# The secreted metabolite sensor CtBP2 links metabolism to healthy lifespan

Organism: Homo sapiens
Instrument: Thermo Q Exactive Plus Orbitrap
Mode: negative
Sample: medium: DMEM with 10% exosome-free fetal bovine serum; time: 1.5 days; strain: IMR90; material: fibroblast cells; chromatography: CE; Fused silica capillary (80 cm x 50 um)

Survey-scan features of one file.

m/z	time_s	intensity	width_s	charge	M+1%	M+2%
494.969	836	6.8e3	2	-	-	-
158.925	838	1.3e4	21	-	-	-
80.963	840	6.0e3	27	-	-	-
432.856	841	1.0e4	117	-	-	-
98.974	841	9.7e3	45	-	-	-
75.561	842	2.1e4	6	-	-	-
108.996	843	3.7e4	6	1	2	-
76.970	843	1.8e4	9	-	-	-
94.981	844	4.9e4	5	-	-	-
96.960	845	9.2e3	3	-	-	-
96.968	846	7.3e3	9	-	-	-
76.970	847	1.8e4	5	-	-	-
244.985	848	6.0e3	45	-	-	-
75.562	848	2.0e4	11	-	-	-
75.561	851	1.8e4	3	-	-	-
76.970	852	1.6e4	4	-	-	-
108.996	853	3.4e4	3	-	-	-
154.947	854	5.3e3	27	-	-	-
76.970	854	1.7e4	3	-	-	-
494.969	855	5.3e3	12	-	-	-
76.970	857	1.8e4	6	-	-	-
352.890	858	5.6e3	32	-	-	-
80.963	859	6.3e3	12	-	-	-
94.981	859	4.7e4	3	-	-	-
96.968	859	6.8e3	6	-	-	-
96.971	859	5.7e3	3	-	-	-
75.562	860	1.9e4	5	-	-	-
108.996	860	3.6e4	5	-	-	-
94.981	862	4.7e4	4	-	-	-
166.975	862	3.2e4	3	-	-	-
158.925	862	1.3e4	22	-	-	-
148.964	863	5.4e3	7	-	-	-
264.952	864	2.2e5	9	1	3	-
362.929	864	8.8e4	9	1	5	3
166.975	864	3.9e4	6	1	5	-
184.985	864	2.7e4	8	-	-	-
158.925	864	1.4e4	18	-	-	-
136.964	865	7.7e3	9	-	-	-
460.905	865	2.0e4	10	1	5	-
558.882	866	9.1e3	8	-	-	-
